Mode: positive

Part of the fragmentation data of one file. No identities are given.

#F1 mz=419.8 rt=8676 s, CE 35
strong (>30%): 274.9 330.0 343.8 345.2 346.0 346.9 359.9 363.4 375.9 377.0 377.9 379.0 392.1 395.9 396.8 401.3 402.1 419.8

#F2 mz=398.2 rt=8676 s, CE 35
strong (>30%): 323.7 333.7 353.8 355.0 356.1 357.0 372.0 372.8 374.1 374.9 380.0 383.1
medium (5-30%): 325.9 328.9 336.0 338.0 340.1 393.0

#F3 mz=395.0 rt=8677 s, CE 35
strong (>30%): 338.9 351.2 368.7 371.6 377.1 394.8
medium (5-30%): 287.0 319.1 322.0 334.2 338.0 350.0 352.0 354.1 366.9 369.7 376.4 385.5

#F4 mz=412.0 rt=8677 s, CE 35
strong (>30%): 367.7 368.8 370.0 385.7 388.6 393.9 411.8
medium (5-30%): 337.4 349.9 352.0 370.8 383.6 384.8 386.7 387.5 394.9 397.1 402.7

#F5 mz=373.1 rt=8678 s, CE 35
strong (>30%): 328.9 331.9 349.8 355.0 357.2 362.9 372.7
medium (5-30%): 128.8 146.8 258.7 260.2 309.0 312.6 328.1 329.9 344.9 346.9 356.2

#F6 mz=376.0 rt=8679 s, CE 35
strong (>30%): 332.0 333.0 348.0 358.0 375.6
medium (5-30%): 287.9 301.9 303.0 315.9 317.1 331.2 334.1 334.9 349.2 350.0 351.9 352.7 359.2

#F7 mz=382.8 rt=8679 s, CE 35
strong (>30%): 309.7 337.9 339.0 340.8 358.9 364.0 365.1 382.9
medium (5-30%): 292.0 322.1 323.2 326.0 327.2 339.9 341.8 356.9 359.9 373.0

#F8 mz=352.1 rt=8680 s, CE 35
strong (>30%): 282.1 307.9 308.9 310.9 325.8 328.7 334.1 351.8
medium (5-30%): 277.8 307.2 309.8 323.8 326.8 333.5 341.9 346.6 347.5 349.3

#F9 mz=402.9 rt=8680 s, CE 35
strong (>30%): 342.2 357.9 359.0 360.0 360.9 361.9 376.8 378.9 379.8 384.2 385.0 393.9 402.7
medium (5-30%): 313.2 327.1 328.9 338.0 390.6

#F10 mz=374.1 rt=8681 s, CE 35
strong (>30%): 329.9 333.0 350.9 355.9 373.8
medium (5-30%): 284.0 300.0 302.0 310.3 315.0 330.8 332.2 345.8 347.7 348.7 350.2 358.0 359.2

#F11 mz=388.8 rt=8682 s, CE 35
strong (>30%): 314.9 316.0 317.0 328.2 344.2 345.1 345.9 347.1 347.9 364.8 370.1 371.1 388.7
medium (5-30%): 317.9 324.4 330.1 365.8 368.2

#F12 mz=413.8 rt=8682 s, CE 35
strong (>30%): 301.2 369.8 370.8 372.9 395.0 395.9 413.9
medium (5-30%): 326.0 339.9 341.0 357.9 375.9 385.9 387.1 388.7 390.0 390.7 397.0
